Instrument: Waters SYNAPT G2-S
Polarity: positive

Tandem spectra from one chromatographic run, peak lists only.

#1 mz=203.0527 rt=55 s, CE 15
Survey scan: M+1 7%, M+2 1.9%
53.9357 (int. 48)
71.0213 (int. 58)
87.0044 (int. 42)
114.9992 (int. 44)
115.0118 (int. 44)
116.0536 (int. 50)
118.0648 (int. 46)
118.1335 (int. 54)
130.0637 (int. 67)
144.0986 (int. 50)
149.8237 (int. 54)
156.8517 (int. 46)
159.0737 (int. 98)
159.0958 (int. 58)
177.0983 (int. 100)
186.1205 (int. 77)
187.0026 (int. 81)
194.1989 (int. 60)

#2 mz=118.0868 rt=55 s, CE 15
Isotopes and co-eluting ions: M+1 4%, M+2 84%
91.0545 (int. 95)
103.0557 (int. 79)
112.1134 (int. 74)
118.0839 (int. 100)
118.0882 (int. 90)

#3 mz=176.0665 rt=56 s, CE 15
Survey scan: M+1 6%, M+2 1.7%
92.9037 (int. 44)
98.0955 (int. 86)
98.9789 (int. 80)
115.9634 (int. 100)

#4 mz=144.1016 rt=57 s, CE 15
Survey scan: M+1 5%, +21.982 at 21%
117.0597 (int. 100)
133.0883 (int. 72)

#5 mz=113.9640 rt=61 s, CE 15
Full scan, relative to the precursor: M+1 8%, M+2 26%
72.0814 (int. 100)
77.0383 (int. 58)
89.0397 (int. 53)
90.0470 (int. 30)
91.0555 (int. 42)

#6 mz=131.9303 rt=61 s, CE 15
116.0454 (int. 16)
117.0593 (int. 100)
119.0360 (int. 19)
130.0625 (int. 25)
130.0669 (int. 35)

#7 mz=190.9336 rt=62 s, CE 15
72.9374 (int. 38)
78.0317 (int. 36)
94.0644 (int. 36)
105.0694 (int. 77)
116.9678 (int. 100)
117.0623 (int. 39)
118.0671 (int. 45)
120.0683 (int. 34)
121.0911 (int. 46)
122.0686 (int. 42)
128.0490 (int. 39)
131.9305 (int. 39)
134.0583 (int. 70)
142.0620 (int. 35)
146.0860 (int. 46)
149.0782 (int. 66)
150.9149 (int. 96)
162.1037 (int. 55)

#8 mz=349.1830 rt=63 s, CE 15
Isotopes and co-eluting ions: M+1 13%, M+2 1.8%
349.1830 (int. 100)

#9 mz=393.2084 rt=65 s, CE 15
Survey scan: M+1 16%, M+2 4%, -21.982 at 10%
84.9588 (int. 1)
99.9598 (int. 1)
116.9636 (int. 1)
145.0175 (int. 1)
158.8374 (int. 1)
218.8562 (int. 1)
222.9797 (int. 1)
233.8338 (int. 1)
234.8531 (int. 1)
245.8885 (int. 1)
246.7585 (int. 1)
247.7800 (int. 1)
273.9320 (int. 1)
282.7592 (int. 1)
295.2010 (int. 1)
309.1544 (int. 1)
367.2597 (int. 1)
393.2086 (int. 100)

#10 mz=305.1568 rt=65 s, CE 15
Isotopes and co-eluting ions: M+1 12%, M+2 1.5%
74.9332 (int. 35)
98.9730 (int. 17)
109.9827 (int. 26)
115.0539 (int. 19)
128.0019 (int. 22)
130.9766 (int. 19)
149.8614 (int. 19)
154.8951 (int. 19)
156.9613 (int. 23)
179.8590 (int. 31)
185.8823 (int. 17)
188.9701 (int. 18)
189.9897 (int. 18)
209.8757 (int. 21)
216.0365 (int. 24)
227.9646 (int. 17)
247.0205 (int. 26)
305.1601 (int. 100)

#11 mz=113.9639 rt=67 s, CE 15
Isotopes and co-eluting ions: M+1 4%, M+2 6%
72.9356 (int. 84)
73.9141 (int. 88)
76.9625 (int. 69)
84.8944 (int. 100)
90.0433 (int. 75)
91.9014 (int. 66)
93.9065 (int. 44)
102.8952 (int. 75)
109.0166 (int. 66)
109.8421 (int. 62)

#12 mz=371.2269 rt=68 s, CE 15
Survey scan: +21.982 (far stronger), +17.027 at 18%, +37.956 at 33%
109.9016 (int. 39)
155.9163 (int. 38)
164.8340 (int. 100)
165.9326 (int. 57)
177.1113 (int. 38)
184.9457 (int. 46)
192.8836 (int. 61)
204.9531 (int. 45)
210.8359 (int. 43)
225.8472 (int. 50)
255.8613 (int. 43)
258.0296 (int. 50)
259.9886 (int. 62)
278.8372 (int. 41)
286.9579 (int. 39)
288.8983 (int. 68)
302.8120 (int. 54)
357.2526 (int. 50)

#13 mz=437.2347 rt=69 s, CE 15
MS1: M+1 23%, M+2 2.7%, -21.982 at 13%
110.0987 (int. 19)
116.9308 (int. 46)
147.9138 (int. 30)
200.9119 (int. 20)
202.8808 (int. 26)
219.8396 (int. 18)
224.8359 (int. 43)
225.9258 (int. 19)
239.8037 (int. 18)
244.7930 (int. 19)
257.8210 (int. 16)
261.3302 (int. 25)
264.9634 (int. 25)
321.2285 (int. 24)
328.9885 (int. 19)
357.8832 (int. 20)
400.7950 (int. 36)
437.2372 (int. 100)

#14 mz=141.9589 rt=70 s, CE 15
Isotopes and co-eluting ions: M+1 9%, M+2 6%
56.9426 (int. 30)
84.9608 (int. 32)
97.9709 (int. 29)
102.0571 (int. 78)
115.0553 (int. 100)
117.0579 (int. 20)
117.0694 (int. 37)

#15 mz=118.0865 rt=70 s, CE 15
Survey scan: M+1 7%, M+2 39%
90.0467 (int. 71)
103.0556 (int. 100)

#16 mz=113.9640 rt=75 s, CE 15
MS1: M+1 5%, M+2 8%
70.9061 (int. 100)
70.9391 (int. 31)
96.9735 (int. 51)
100.9974 (int. 45)

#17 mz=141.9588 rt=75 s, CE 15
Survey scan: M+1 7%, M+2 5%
84.9608 (int. 40)
97.9671 (int. 20)
98.8810 (int. 30)
100.9586 (int. 49)
112.9762 (int. 94)
115.0563 (int. 52)
117.0599 (int. 28)
118.9689 (int. 35)
127.0610 (int. 100)

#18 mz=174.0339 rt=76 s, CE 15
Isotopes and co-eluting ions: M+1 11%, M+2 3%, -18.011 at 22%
99.0134 (int. 100)
112.1260 (int. 86)
116.9334 (int. 39)
118.9196 (int. 42)
127.9760 (int. 44)
128.0523 (int. 42)
136.0520 (int. 44)
140.8945 (int. 61)
143.9904 (int. 53)
150.0676 (int. 42)
156.9562 (int. 83)

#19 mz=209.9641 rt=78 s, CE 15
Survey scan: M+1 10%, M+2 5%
132.9044 (int. 100)
139.8886 (int. 11)
149.9092 (int. 19)
150.9116 (int. 11)
150.9467 (int. 22)
154.9034 (int. 16)
169.0138 (int. 14)
187.0657 (int. 12)
189.8251 (int. 11)

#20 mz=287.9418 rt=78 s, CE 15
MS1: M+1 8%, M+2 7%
72.9355 (int. 28)
104.0765 (int. 29)
113.9779 (int. 61)
130.9758 (int. 28)
132.9039 (int. 88)
137.8250 (int. 32)
146.9211 (int. 43)
149.9068 (int. 76)
150.1287 (int. 31)
150.9145 (int. 100)
151.9130 (int. 93)
172.8615 (int. 31)
173.9422 (int. 31)
182.9322 (int. 27)
191.9581 (int. 57)
209.8734 (int. 93)
212.9528 (int. 31)
260.7856 (int. 29)

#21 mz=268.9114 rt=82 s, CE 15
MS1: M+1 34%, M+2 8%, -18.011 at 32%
72.9376 (int. 14)
132.9043 (int. 55)
136.0600 (int. 22)
138.8784 (int. 12)
149.9043 (int. 19)
149.9087 (int. 19)
150.9121 (int. 37)
150.9168 (int. 23)
168.9254 (int. 18)
173.9348 (int. 23)
176.9282 (int. 15)
180.9155 (int. 32)
192.8727 (int. 35)
194.9399 (int. 19)
196.1083 (int. 21)
210.8813 (int. 100)
212.8712 (int. 23)
247.9076 (int. 15)

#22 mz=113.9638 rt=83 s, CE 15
63.0475 (int. 17)
79.0447 (int. 26)
88.8726 (int. 31)
97.9090 (int. 33)
98.0419 (int. 29)
98.9253 (int. 100)
99.9718 (int. 29)
104.9062 (int. 18)

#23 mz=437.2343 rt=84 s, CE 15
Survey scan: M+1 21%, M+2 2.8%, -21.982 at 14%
128.8945 (int. 1)
255.8639 (int. 2)
273.1349 (int. 1)
294.3015 (int. 2)
310.7625 (int. 1)
319.7945 (int. 2)
332.7475 (int. 1)
333.7814 (int. 1)
338.8316 (int. 1)
339.1978 (int. 1)
340.2008 (int. 1)
344.3143 (int. 2)
350.6672 (int. 1)
357.8439 (int. 1)
359.2688 (int. 1)
405.4700 (int. 1)
407.9934 (int. 2)
437.2340 (int. 100)

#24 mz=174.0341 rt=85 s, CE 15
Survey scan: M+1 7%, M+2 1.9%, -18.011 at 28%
70.9594 (int. 62)
87.1042 (int. 62)
91.0536 (int. 51)
114.9860 (int. 49)
116.9334 (int. 44)
122.9507 (int. 47)
130.9798 (int. 76)
133.1237 (int. 56)
138.9555 (int. 100)
138.9642 (int. 80)
155.9619 (int. 31)

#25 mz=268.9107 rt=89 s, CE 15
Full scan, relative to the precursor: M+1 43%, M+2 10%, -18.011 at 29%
113.9744 (int. 10)
130.9813 (int. 12)
132.9034 (int. 64)
134.8996 (int. 14)
136.0639 (int. 17)
139.8637 (int. 12)
148.9162 (int. 15)
150.9054 (int. 10)
150.9143 (int. 49)
167.9172 (int. 15)
168.9234 (int. 10)
192.1254 (int. 17)
208.9068 (int. 12)
209.8753 (int. 11)
210.8783 (int. 39)
210.8825 (int. 100)
211.8795 (int. 13)
228.8918 (int. 22)

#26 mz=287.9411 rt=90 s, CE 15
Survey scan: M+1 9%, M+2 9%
72.9374 (int. 13)
132.9043 (int. 63)
132.9622 (int. 14)
133.9164 (int. 16)
148.9155 (int. 11)
150.9139 (int. 41)
157.8988 (int. 20)
167.9137 (int. 13)
167.9223 (int. 19)
173.8600 (int. 22)
190.8631 (int. 13)
192.8722 (int. 22)
192.8764 (int. 19)
207.8794 (int. 16)
209.8728 (int. 100)
210.8746 (int. 18)
211.8717 (int. 16)
229.8724 (int. 18)

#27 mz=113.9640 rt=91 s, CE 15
55.0286 (int. 56)
58.9791 (int. 87)
64.0686 (int. 100)
72.9381 (int. 53)
90.0741 (int. 59)
105.9389 (int. 53)
112.0713 (int. 47)

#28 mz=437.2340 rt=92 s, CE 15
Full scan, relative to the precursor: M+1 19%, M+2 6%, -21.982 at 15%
158.9386 (int. 1)
174.9019 (int. 2)
201.8654 (int. 1)
236.8527 (int. 1)
268.0423 (int. 1)
271.8522 (int. 1)
272.7900 (int. 1)
276.8441 (int. 1)
278.7930 (int. 2)
284.3120 (int. 1)
286.0854 (int. 1)
289.7552 (int. 1)
345.2198 (int. 1)
351.2045 (int. 1)
393.2088 (int. 1)
413.6768 (int. 1)
424.1141 (int. 1)
437.2350 (int. 100)

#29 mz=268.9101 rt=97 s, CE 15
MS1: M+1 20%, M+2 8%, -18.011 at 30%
125.9260 (int. 21)
131.9138 (int. 21)
132.9035 (int. 100)
136.0620 (int. 29)
140.9864 (int. 23)
150.9143 (int. 87)
167.2152 (int. 27)
173.9320 (int. 23)
183.9354 (int. 31)
191.9418 (int. 60)
192.8738 (int. 31)
203.8188 (int. 22)
204.9269 (int. 25)
208.8859 (int. 27)
210.8815 (int. 65)
222.8564 (int. 32)
228.0801 (int. 46)
251.9090 (int. 32)

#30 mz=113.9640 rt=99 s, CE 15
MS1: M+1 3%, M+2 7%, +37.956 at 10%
56.0627 (int. 54)
59.8873 (int. 62)
64.0593 (int. 71)
72.9972 (int. 100)
74.9640 (int. 86)
89.0879 (int. 54)
98.9044 (int. 71)
110.0203 (int. 54)

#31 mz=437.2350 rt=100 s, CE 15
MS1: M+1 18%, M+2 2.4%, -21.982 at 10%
71.9808 (int. 1)
182.0875 (int. 1)
257.8355 (int. 1)
278.7545 (int. 1)
278.7930 (int. 1)
279.8027 (int. 1)
287.7534 (int. 1)
295.7982 (int. 1)
306.7888 (int. 2)
312.1665 (int. 2)
333.6745 (int. 2)
337.1841 (int. 1)
340.6889 (int. 1)
353.1014 (int. 1)
356.8217 (int. 1)
400.7860 (int. 1)
405.4637 (int. 1)
437.2350 (int. 100)

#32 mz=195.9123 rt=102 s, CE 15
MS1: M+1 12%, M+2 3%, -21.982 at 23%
97.9687 (int. 45)
114.9885 (int. 45)
116.9720 (int. 53)
120.9554 (int. 51)
135.0445 (int. 100)
138.9257 (int. 33)
153.9107 (int. 31)
154.0786 (int. 98)

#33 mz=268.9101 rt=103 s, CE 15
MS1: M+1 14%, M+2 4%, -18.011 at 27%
119.0364 (int. 42)
132.9015 (int. 75)
132.9070 (int. 85)
134.9132 (int. 43)
136.0639 (int. 30)
149.9070 (int. 48)
150.9155 (int. 73)
168.8683 (int. 32)
168.9255 (int. 50)
185.9290 (int. 30)
186.1715 (int. 29)
190.9344 (int. 30)
191.9432 (int. 43)
192.8723 (int. 100)
210.8781 (int. 49)
210.8833 (int. 70)
212.8692 (int. 29)
243.8057 (int. 46)

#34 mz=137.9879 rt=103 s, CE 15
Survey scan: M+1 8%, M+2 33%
98.9625 (int. 100)

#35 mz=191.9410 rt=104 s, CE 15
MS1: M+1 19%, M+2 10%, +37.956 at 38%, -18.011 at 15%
94.9002 (int. 17)
107.0494 (int. 100)
118.9167 (int. 20)
132.9017 (int. 61)
132.9071 (int. 41)
133.1438 (int. 36)
133.9030 (int. 18)
134.8933 (int. 19)
135.0444 (int. 92)
138.1314 (int. 40)
148.8485 (int. 24)
150.9197 (int. 23)
166.8912 (int. 19)
168.9246 (int. 26)

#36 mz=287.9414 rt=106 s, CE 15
113.9758 (int. 30)
128.8678 (int. 52)
132.9064 (int. 23)
148.9205 (int. 20)
149.9064 (int. 23)
150.9135 (int. 53)
168.9237 (int. 100)
173.2094 (int. 19)
192.8721 (int. 21)
194.8713 (int. 23)
200.8438 (int. 35)
209.8722 (int. 50)
209.8781 (int. 28)
211.8819 (int. 23)
228.8892 (int. 28)
229.8692 (int. 25)
233.9027 (int. 22)
282.8106 (int. 23)

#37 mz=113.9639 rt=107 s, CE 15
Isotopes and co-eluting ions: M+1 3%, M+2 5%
71.0861 (int. 100)
98.8971 (int. 38)
98.9495 (int. 41)
100.0551 (int. 85)

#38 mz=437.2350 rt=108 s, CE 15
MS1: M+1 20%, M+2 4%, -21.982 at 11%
170.8795 (int. 1)
178.8710 (int. 1)
214.1047 (int. 1)
222.9600 (int. 1)
256.8252 (int. 1)
260.7962 (int. 3)
263.8085 (int. 1)
265.8058 (int. 1)
267.2525 (int. 1)
297.8095 (int. 1)
301.3210 (int. 1)
333.0091 (int. 2)
333.8136 (int. 1)
351.7943 (int. 1)
361.2734 (int. 2)
414.8411 (int. 1)
424.2610 (int. 2)
437.2350 (int. 100)

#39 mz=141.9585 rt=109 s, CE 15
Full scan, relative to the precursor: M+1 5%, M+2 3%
98.9650 (int. 100)

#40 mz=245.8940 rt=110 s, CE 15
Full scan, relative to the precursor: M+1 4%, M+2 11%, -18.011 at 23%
94.9551 (int. 44)
101.9482 (int. 33)
129.9160 (int. 40)
130.9088 (int. 38)
132.0616 (int. 49)
132.9045 (int. 35)
141.1247 (int. 27)
147.9130 (int. 44)
149.9099 (int. 40)
150.9103 (int. 25)
150.9413 (int. 38)
156.8906 (int. 93)
163.8978 (int. 44)
174.0987 (int. 36)
176.9118 (int. 31)
177.0500 (int. 100)
189.9414 (int. 40)
228.8856 (int. 35)

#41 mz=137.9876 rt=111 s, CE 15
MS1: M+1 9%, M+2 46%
55.9803 (int. 43)
64.0505 (int. 28)
75.9963 (int. 39)
80.8911 (int. 79)
81.9719 (int. 50)
83.8698 (int. 28)
97.1317 (int. 65)
98.9611 (int. 65)
100.9565 (int. 30)
114.1134 (int. 100)
127.0832 (int. 52)
131.1630 (int. 31)

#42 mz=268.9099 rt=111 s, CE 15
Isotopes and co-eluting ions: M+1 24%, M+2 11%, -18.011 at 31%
79.9494 (int. 21)
132.9025 (int. 45)
132.9071 (int. 22)
133.9115 (int. 18)
142.9672 (int. 15)
150.9142 (int. 73)
167.9131 (int. 15)
168.9284 (int. 12)
169.1371 (int. 13)
169.9316 (int. 12)
170.8746 (int. 28)
190.9202 (int. 14)
207.2553 (int. 15)
210.8812 (int. 100)
211.8827 (int. 11)
212.8772 (int. 21)
222.0130 (int. 12)
248.0379 (int. 19)

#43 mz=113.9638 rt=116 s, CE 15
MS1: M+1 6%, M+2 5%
87.1198 (int. 97)
99.0406 (int. 83)
108.9379 (int. 78)
111.1423 (int. 100)

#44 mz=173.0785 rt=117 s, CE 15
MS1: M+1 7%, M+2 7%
130.0643 (int. 67)
155.1568 (int. 100)
156.9609 (int. 91)
166.1529 (int. 92)

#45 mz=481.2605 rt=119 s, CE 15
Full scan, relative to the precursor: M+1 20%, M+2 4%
481.2610 (int. 100)

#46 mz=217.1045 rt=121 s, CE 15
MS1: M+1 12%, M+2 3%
93.0559 (int. 47)
101.9359 (int. 24)
116.9208 (int. 69)
118.9212 (int. 32)
123.9760 (int. 41)
124.9528 (int. 24)
136.0775 (int. 26)
136.9202 (int. 40)
160.8854 (int. 29)
172.1123 (int. 39)
176.8986 (int. 29)
179.1560 (int. 27)
217.1015 (int. 100)
217.1079 (int. 73)

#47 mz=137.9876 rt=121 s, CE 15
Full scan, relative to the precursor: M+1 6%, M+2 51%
96.9599 (int. 100)
97.9660 (int. 43)
98.9615 (int. 19)
98.9838 (int. 49)
100.9581 (int. 19)

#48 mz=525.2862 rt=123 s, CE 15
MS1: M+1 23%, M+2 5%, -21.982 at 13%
525.2865 (int. 100)

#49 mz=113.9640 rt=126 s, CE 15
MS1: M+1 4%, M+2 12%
63.0235 (int. 100)
89.0396 (int. 73)
91.9255 (int. 65)

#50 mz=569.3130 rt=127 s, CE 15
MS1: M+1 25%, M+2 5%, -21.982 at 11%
139.8175 (int. 1)
224.1468 (int. 1)
293.7269 (int. 1)
328.1528 (int. 1)
330.8010 (int. 1)
334.1803 (int. 1)
334.8497 (int. 1)
364.0472 (int. 1)
390.4359 (int. 1)
411.9109 (int. 1)
432.3708 (int. 1)
440.6628 (int. 1)
444.2975 (int. 1)
474.5523 (int. 1)
514.4583 (int. 1)
520.1470 (int. 1)
523.4216 (int. 1)
569.3127 (int. 100)

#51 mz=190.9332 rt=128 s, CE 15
72.9365 (int. 24)
108.0507 (int. 68)
108.0725 (int. 31)
116.0504 (int. 25)
116.9665 (int. 39)
132.9051 (int. 44)
134.8930 (int. 29)
141.1765 (int. 100)

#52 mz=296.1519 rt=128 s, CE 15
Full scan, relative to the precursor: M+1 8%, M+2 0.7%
83.0805 (int. 46)
121.8756 (int. 42)
124.0056 (int. 39)
132.9059 (int. 54)
148.9234 (int. 76)
166.8559 (int. 68)
170.0782 (int. 100)
172.8581 (int. 40)
173.8751 (int. 40)
175.8859 (int. 44)
189.8692 (int. 42)
194.8775 (int. 76)
195.9120 (int. 38)
205.0184 (int. 50)
210.8958 (int. 50)
211.8996 (int. 42)
212.1235 (int. 50)
263.2217 (int. 40)

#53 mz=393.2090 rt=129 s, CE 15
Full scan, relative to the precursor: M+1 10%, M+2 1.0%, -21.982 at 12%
120.0775 (int. 2)
148.1085 (int. 2)
155.0387 (int. 2)
156.8898 (int. 2)
180.1101 (int. 2)
198.8496 (int. 4)
202.9056 (int. 2)
269.7003 (int. 3)
274.1325 (int. 2)
294.7271 (int. 3)
298.7487 (int. 1)
306.9026 (int. 2)
310.8010 (int. 3)
310.8086 (int. 2)
328.3733 (int. 3)
339.0094 (int. 2)
360.1195 (int. 2)
393.2094 (int. 100)

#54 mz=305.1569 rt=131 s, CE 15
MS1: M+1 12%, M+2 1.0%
91.0708 (int. 2)
151.9433 (int. 2)
191.8757 (int. 2)
200.8810 (int. 2)
203.9561 (int. 2)
207.8775 (int. 7)
208.8781 (int. 2)
209.8707 (int. 10)
209.8750 (int. 3)
210.8705 (int. 3)
227.8761 (int. 2)
227.8867 (int. 5)
229.8774 (int. 2)
235.2432 (int. 2)
250.8984 (int. 2)
265.2427 (int. 2)
302.9299 (int. 2)
305.1568 (int. 100)

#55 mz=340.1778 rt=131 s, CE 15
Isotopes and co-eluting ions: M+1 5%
70.0675 (int. 52)
122.9756 (int. 34)
140.0740 (int. 100)
142.0658 (int. 39)
147.0810 (int. 31)
194.8291 (int. 55)
197.7840 (int. 39)
206.8346 (int. 46)
209.9296 (int. 36)
216.0264 (int. 48)
241.8903 (int. 61)
251.2081 (int. 33)
251.9320 (int. 52)
264.8036 (int. 54)
272.8477 (int. 57)
281.8532 (int. 60)
288.1093 (int. 33)
324.2941 (int. 52)

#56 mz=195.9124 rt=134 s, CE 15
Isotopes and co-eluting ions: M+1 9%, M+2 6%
72.9355 (int. 35)
74.9387 (int. 40)
85.8801 (int. 100)
96.9649 (int. 38)
97.9680 (int. 42)
120.9532 (int. 80)
138.9487 (int. 38)
138.9632 (int. 42)
156.9747 (int. 33)
166.9883 (int. 78)
180.0362 (int. 25)

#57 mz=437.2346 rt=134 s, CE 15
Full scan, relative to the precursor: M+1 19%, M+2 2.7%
104.0542 (int. 3)
143.0473 (int. 2)
187.9160 (int. 3)
201.8423 (int. 2)
204.8362 (int. 2)
265.8542 (int. 2)
267.8501 (int. 4)
272.9996 (int. 3)
296.7988 (int. 1)
306.8736 (int. 3)
312.8240 (int. 2)
334.7924 (int. 2)
335.1605 (int. 2)
338.1505 (int. 2)
352.2460 (int. 2)
355.8149 (int. 2)
360.7731 (int. 2)
437.2363 (int. 100)

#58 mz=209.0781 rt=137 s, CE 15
84.9588 (int. 17)
97.9227 (int. 9)
104.9609 (int. 10)
122.9660 (int. 9)
132.9034 (int. 95)
137.0634 (int. 17)
148.1124 (int. 7)
149.9073 (int. 100)
150.9094 (int. 7)
150.9156 (int. 10)
167.9152 (int. 21)
168.9188 (int. 9)
169.9116 (int. 9)
169.9230 (int. 15)
192.1021 (int. 13)

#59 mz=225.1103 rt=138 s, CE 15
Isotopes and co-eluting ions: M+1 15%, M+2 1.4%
78.9839 (int. 25)
90.9752 (int. 20)
98.9723 (int. 48)
132.9050 (int. 43)
133.9044 (int. 28)
142.0635 (int. 17)
142.0758 (int. 38)
149.9067 (int. 100)
150.1512 (int. 22)
150.9150 (int. 40)
151.9236 (int. 27)
157.8916 (int. 34)
167.9179 (int. 70)
170.9245 (int. 41)
180.8921 (int. 20)
184.9758 (int. 23)
207.0987 (int. 28)
208.9501 (int. 17)

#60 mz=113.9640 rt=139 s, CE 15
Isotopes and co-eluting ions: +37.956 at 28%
59.0261 (int. 26)
70.8821 (int. 26)
70.9080 (int. 47)
73.0803 (int. 26)
82.9523 (int. 100)
104.8776 (int. 24)
107.0238 (int. 37)

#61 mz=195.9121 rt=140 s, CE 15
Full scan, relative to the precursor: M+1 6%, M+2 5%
98.0612 (int. 90)
98.8536 (int. 31)
105.0016 (int. 100)
116.9746 (int. 39)
120.9556 (int. 51)
123.9069 (int. 45)
133.8398 (int. 43)
138.9647 (int. 37)
155.1168 (int. 29)
167.9176 (int. 31)
169.1023 (int. 78)
177.1382 (int. 33)

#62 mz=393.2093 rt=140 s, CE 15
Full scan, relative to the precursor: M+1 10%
393.2087 (int. 100)
393.4147 (int. 1)

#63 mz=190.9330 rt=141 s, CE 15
77.0382 (int. 98)
129.0480 (int. 80)
130.9113 (int. 76)
135.0419 (int. 100)
136.0494 (int. 92)
152.0629 (int. 71)
168.9243 (int. 76)
177.0679 (int. 80)

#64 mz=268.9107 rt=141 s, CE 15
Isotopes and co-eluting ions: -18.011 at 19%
107.8960 (int. 26)
139.8659 (int. 38)
150.9143 (int. 52)
155.8609 (int. 100)
156.8911 (int. 66)
158.8897 (int. 40)
160.9731 (int. 45)
167.9176 (int. 26)
171.8629 (int. 41)
179.0216 (int. 29)
185.8820 (int. 30)
188.8790 (int. 28)
196.9067 (int. 29)
202.8557 (int. 38)
209.0162 (int. 59)
210.8842 (int. 26)
212.8745 (int. 45)
255.1602 (int. 88)

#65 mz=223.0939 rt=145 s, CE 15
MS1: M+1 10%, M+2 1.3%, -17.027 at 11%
88.0216 (int. 44)
106.0658 (int. 61)
115.0538 (int. 84)
121.0846 (int. 52)
122.9501 (int. 70)
123.0097 (int. 48)
132.9036 (int. 100)
135.1151 (int. 38)
135.9000 (int. 74)
140.9099 (int. 46)
143.0299 (int. 58)
148.9499 (int. 48)
149.9059 (int. 44)
154.9183 (int. 46)
168.9251 (int. 56)
180.0514 (int. 42)
189.9399 (int. 46)
194.9103 (int. 36)

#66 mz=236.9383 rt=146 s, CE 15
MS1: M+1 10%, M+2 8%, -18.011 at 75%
132.9017 (int. 51)
133.9094 (int. 100)
133.9147 (int. 87)
135.0470 (int. 40)
140.8945 (int. 30)
143.0623 (int. 28)
149.9070 (int. 99)
150.9162 (int. 77)
151.9213 (int. 74)
152.9104 (int. 20)
152.9214 (int. 17)
156.8884 (int. 42)
170.9210 (int. 33)
177.8973 (int. 18)
185.9276 (int. 39)
195.9159 (int. 55)
197.8683 (int. 17)
222.0069 (int. 26)

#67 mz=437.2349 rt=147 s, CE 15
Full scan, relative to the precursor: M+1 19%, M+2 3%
437.2347 (int. 100)

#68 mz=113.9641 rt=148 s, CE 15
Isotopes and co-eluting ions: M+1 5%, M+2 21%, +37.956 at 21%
52.3268 (int. 100)

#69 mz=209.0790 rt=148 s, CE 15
69.9451 (int. 8)
78.9846 (int. 15)
81.9597 (int. 10)
96.9633 (int. 13)
100.0332 (int. 9)
120.9510 (int. 18)
121.0268 (int. 9)
122.9685 (int. 14)
132.9036 (int. 100)
133.9037 (int. 10)
149.9067 (int. 86)
150.9063 (int. 16)
150.9162 (int. 23)
167.9180 (int. 49)
168.1371 (int. 18)
168.9287 (int. 12)

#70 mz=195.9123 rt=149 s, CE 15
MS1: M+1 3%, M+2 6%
72.9389 (int. 43)
89.9390 (int. 51)
90.1244 (int. 32)
96.9601 (int. 84)
117.9613 (int. 34)
120.9539 (int. 100)
124.9033 (int. 43)
134.9427 (int. 34)
136.0443 (int. 55)
139.0070 (int. 45)
139.9635 (int. 56)
149.9052 (int. 30)
152.0361 (int. 47)

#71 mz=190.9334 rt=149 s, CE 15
70.9414 (int. 39)
96.9972 (int. 57)
107.0449 (int. 33)
107.0494 (int. 44)
120.8737 (int. 41)
124.9507 (int. 29)
132.9093 (int. 100)
150.0243 (int. 51)
162.0562 (int. 59)

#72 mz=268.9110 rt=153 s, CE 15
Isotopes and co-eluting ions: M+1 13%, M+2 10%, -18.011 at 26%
70.9595 (int. 86)
128.8738 (int. 69)
137.9782 (int. 94)
150.9127 (int. 85)
156.9008 (int. 54)
180.9962 (int. 97)
183.0488 (int. 66)
185.9179 (int. 100)
190.9375 (int. 77)
197.0402 (int. 66)
197.8630 (int. 48)
208.8670 (int. 60)
210.8843 (int. 77)
220.8827 (int. 83)
235.8002 (int. 51)
246.8970 (int. 69)
249.8936 (int. 63)
260.8330 (int. 86)

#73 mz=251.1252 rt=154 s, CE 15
132.9039 (int. 91)
134.0141 (int. 15)
134.9058 (int. 12)
137.0584 (int. 10)
149.9078 (int. 100)
150.9062 (int. 12)
150.9139 (int. 75)
151.9072 (int. 15)
151.9197 (int. 16)
152.9046 (int. 12)
159.0795 (int. 10)
167.9185 (int. 38)
168.9243 (int. 16)
185.9283 (int. 19)
186.9271 (int. 14)
190.9319 (int. 39)
194.9166 (int. 19)
251.1243 (int. 32)

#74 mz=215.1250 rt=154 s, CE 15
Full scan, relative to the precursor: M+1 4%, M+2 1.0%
88.0202 (int. 45)
111.0987 (int. 71)
131.0012 (int. 55)
131.9310 (int. 57)
134.8997 (int. 100)
155.8585 (int. 35)
156.8873 (int. 33)
168.9276 (int. 43)
